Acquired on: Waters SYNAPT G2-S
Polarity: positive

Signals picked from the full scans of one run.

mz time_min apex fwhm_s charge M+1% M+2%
716.4500 9.42 2.4e4 14 1 56 -
811.5084 9.42 1.6e4 56 - - -
779.5310 9.42 1.4e4 25 - - -
773.4795 9.42 1.2e4 55 - - -
849.5288 9.42 9.9e3 47 - - -
782.5681 9.49 2.2e5 39 1 44 11
786.5995 9.49 1.1e5 52 1 46 24
664.4319 9.49 4.7e4 18 - - -
760.5836 9.49 3.7e4 66 1 47 -
694.4361 9.49 2.2e4 27 2 68 -
830.5649 9.49 2.1e4 27 - - -
812.5110 9.49 1.8e4 39 - - -
733.4599 9.49 1.8e4 30 - - -
738.4843 9.49 1.5e4 16 - - -
666.4122 9.49 1.4e4 39 - - -
689.4335 9.49 1.4e4 34 - - -
783.5114 9.49 1.4e4 30 - - -
792.4972 9.49 1.4e4 16 - - -
831.5247 9.49 1.3e4 34 - - -
651.4044 9.49 1.2e4 30 - - -
655.4178 9.49 1.2e4 30 - - -
789.9948 9.49 1.0e4 43 - - -
765.4740 9.49 9.8e3 44 - - -
676.4230 9.49 8.8e3 48 - - -
668.4204 9.49 8.6e3 60 - - -
707.4363 9.49 8.1e3 30 - - -
722.9612 9.49 7.2e3 69 - - -
713.4410 9.49 7.0e3 43 - - -
733.7973 9.49 6.2e3 52 - - -
804.5484 9.57 8.2e4 30 1 50 24
808.5822 9.57 8.0e4 52 1 46 24
715.4657 9.57 3.9e4 13 1 49 27
820.5233 9.57 3.3e4 35 1 77 45
810.5227 9.57 2.9e4 30 - - -
813.6831 9.57 2.6e4 48 1 61 -
785.4989 9.57 2.2e4 21 1 80 66
763.4824 9.57 2.2e4 21 - - -
832.5376 9.57 2.2e4 21 - - -
797.4985 9.57 1.9e4 34 - - -
693.4420 9.57 1.9e4 27 - - -
764.4821 9.57 1.9e4 48 - - -
758.4836 9.57 1.9e4 35 - - -
816.5229 9.57 1.8e4 21 - - -
784.5043 9.57 1.8e4 51 - - -
812.6143 9.57 1.7e4 55 1 55 -
787.6662 9.57 1.7e4 30 1 69 -
802.5123 9.57 1.6e4 30 2 54 -
682.4325 9.57 1.6e4 27 - - -
841.5242 9.57 1.6e4 51 - - -
843.5362 9.57 1.5e4 48 - - -
780.5040 9.57 1.5e4 39 - - -
729.4558 9.57 1.5e4 27 - - -
777.4840 9.57 1.4e4 35 - - -
806.5087 9.57 1.4e4 35 - - -
845.5342 9.57 1.4e4 39 - - -
751.4859 9.57 1.4e4 81 2 66 -
815.6943 9.57 1.4e4 25 - - -
835.5254 9.57 1.4e4 21 - - -
736.4813 9.57 1.4e4 44 - - -
705.4446 9.57 1.4e4 46 - - -
750.4655 9.57 1.3e4 46 - - -
747.4656 9.57 1.3e4 46 - - -
834.5253 9.57 1.2e4 55 - - -
798.5118 9.57 1.2e4 72 - - -
797.0011 9.57 1.2e4 30 - - -
830.5207 9.57 1.2e4 52 - - -
690.4325 9.57 1.2e4 74 - - -
773.9970 9.57 1.1e4 35 - - -
766.9871 9.57 1.1e4 39 - - -
781.9967 9.57 1.1e4 30 - - -
838.5496 9.57 1.1e4 60 - - -
834.5967 9.57 1.0e4 60 - - -
787.1638 9.57 1.0e4 21 3 147 -
746.4635 9.57 9.9e3 39 - - -
742.4824 9.57 9.9e3 74 - - -
753.1417 9.57 9.5e3 22 - - -
738.1335 9.57 9.0e3 21 - - -
835.6668 9.57 8.7e3 21 - - -
776.5070 9.57 8.7e3 44 - - -
814.5328 9.57 8.5e3 34 - - -
842.5442 9.57 8.5e3 101 - - -
692.4283 9.57 8.5e3 27 - - -
764.2842 9.57 8.3e3 39 - - -
721.4436 9.57 8.2e3 25 - - -
798.5361 9.57 8.1e3 27 - - -
848.0390 9.57 7.9e3 69 - - -
809.5099 9.57 7.3e3 27 - - -
766.2941 9.57 7.2e3 68 - - -
824.5288 9.57 7.1e3 39 2 112 -
772.1599 9.57 7.1e3 21 - - -
761.4987 9.57 7.1e3 39 - - -
773.0003 9.57 7.0e3 39 - - -
654.4060 9.57 6.9e3 43 - - -
788.5081 9.63 3.2e4 21 - - -
766.4940 9.63 2.4e4 30 - - -
723.4555 9.63 2.2e4 46 2 49 -
799.5090 9.63 2.1e4 21 - - -
826.5174 9.63 2.0e4 21 - - -
702.4426 9.63 1.9e4 26 - - -
744.4657 9.63 1.9e4 21 - - -
724.4482 9.63 1.9e4 39 - - -
770.4923 9.63 1.7e4 43 - - -
800.5020 9.63 1.7e4 39 2 70 -
778.4905 9.63 1.7e4 30 2 72 -
749.4718 9.63 1.7e4 48 1 59 -
759.4724 9.63 1.7e4 30 - - -
793.4985 9.63 1.7e4 30 - - -
755.4770 9.63 1.6e4 112 1 74 92
824.5465 9.63 1.6e4 43 - - -
819.5125 9.63 1.6e4 30 - - -
711.4522 9.63 1.6e4 39 - - -
726.4628 9.63 1.6e4 55 - - -
813.5181 9.63 1.6e4 77 - - -
704.4507 9.63 1.5e4 35 - - -
674.4256 9.63 1.5e4 26 - - -
814.5201 9.63 1.5e4 72 - - -
839.5426 9.63 1.5e4 30 - - -
836.5324 9.63 1.4e4 44 - - -
735.4608 9.63 1.4e4 55 - - -
769.4932 9.63 1.4e4 72 - - -
828.5316 9.63 1.3e4 56 2 69 -
774.9890 9.63 1.3e4 21 - - -
807.5066 9.63 1.3e4 51 - - -
697.4353 9.63 1.2e4 91 - - -
743.4789 9.63 1.2e4 51 - - -
805.5038 9.63 1.2e4 43 - - -
696.4443 9.63 1.2e4 34 - - -
752.9754 9.63 1.2e4 26 - - -
691.4329 9.63 1.2e4 52 - - -
742.4618 9.63 1.1e4 51 - - -
718.4594 9.63 1.1e4 52 - - -
684.4299 9.63 1.1e4 26 - - -
730.9622 9.63 1.1e4 25 - - -
777.5096 9.63 1.0e4 30 - - -
706.4395 9.63 1.0e4 82 - - -
754.4842 9.63 1.0e4 55 - - -
699.4520 9.63 1.0e4 47 - - -
667.4194 9.63 1.0e4 73 - - -
727.9565 9.63 9.6e3 21 - - -
789.7421 9.63 9.5e3 30 - - -
710.4630 9.63 9.4e3 55 - - -
758.2834 9.63 9.2e3 42 - - -
765.5021 9.63 8.8e3 55 - - -
763.9819 9.63 8.8e3 42 - - -
708.9470 9.63 8.8e3 34 - - -
698.4295 9.63 8.5e3 52 - - -
739.4715 9.63 8.5e3 37 - - -
764.2318 9.63 8.2e3 21 - - -
758.6774 9.63 7.9e3 51 - - -
819.0157 9.63 7.9e3 30 - - -
750.6639 9.63 7.4e3 47 - - -
734.2766 9.63 7.2e3 39 - - -
744.4855 9.70 1.9e4 25 - - -
762.4784 9.70 1.8e4 30 - - -
795.5111 9.70 1.7e4 55 - - -
817.5292 9.70 1.5e4 55 - - -
837.5267 9.70 1.5e4 25 1 56 -
718.4489 9.70 1.4e4 39 1 58 -
761.4819 9.70 1.4e4 51 2 47 -
846.5337 9.70 1.3e4 30 - - -
740.4675 9.70 1.3e4 46 2 72 -
806.5214 9.70 1.2e4 68 - - -
728.4691 9.70 1.2e4 51 - - -
734.4660 9.70 1.2e4 51 - - -
714.4489 9.70 1.2e4 85 - - -
721.4656 9.70 1.2e4 42 - - -
712.4396 9.70 1.2e4 65 - - -
729.9695 9.70 1.1e4 64 - - -
779.5094 9.70 1.1e4 69 - - -
804.0078 9.70 7.7e3 34 - - -
829.5195 9.78 1.2e4 60 - - -
722.4645 9.78 1.2e4 55 - - -
792.5097 9.78 1.1e4 90 - - -
835.5398 9.93 1.2e4 84 - - -
834.5325 9.93 1.1e4 30 - - -
760.4993 9.93 6.1e3 38 - - -
781.0052 9.93 6.1e3 35 - - -
803.1019 9.93 5.1e3 38 - - -
794.4974 9.99 1.2e4 35 - - -
720.4605 9.99 1.2e4 25 - - -
844.5401 9.99 1.2e4 54 - - -
784.4906 9.99 1.0e4 42 1 79 -
801.5063 9.99 9.8e3 21 - - -
790.5236 9.99 8.2e3 30 - - -
830.5534 9.99 8.2e3 47 - - -
802.5261 9.99 7.8e3 50 - - -
750.4952 9.99 7.5e3 72 - - -
764.0872 9.99 7.4e3 52 - - -
806.4940 9.99 7.4e3 30 - - -
700.4564 9.99 7.3e3 42 - - -
710.4491 9.99 7.3e3 55 - - -
846.5532 9.99 7.2e3 21 - - -
758.9905 9.99 7.1e3 25 - - -
752.2785 9.99 7.1e3 50 - - -
839.9370 9.99 7.0e3 50 - - -
763.8887 9.99 6.9e3 50 - - -
802.1105 9.99 6.8e3 17 - - -
768.2714 9.99 6.7e3 21 - - -
755.2775 9.99 6.6e3 17 - - -
813.7184 9.99 6.0e3 54 - - -
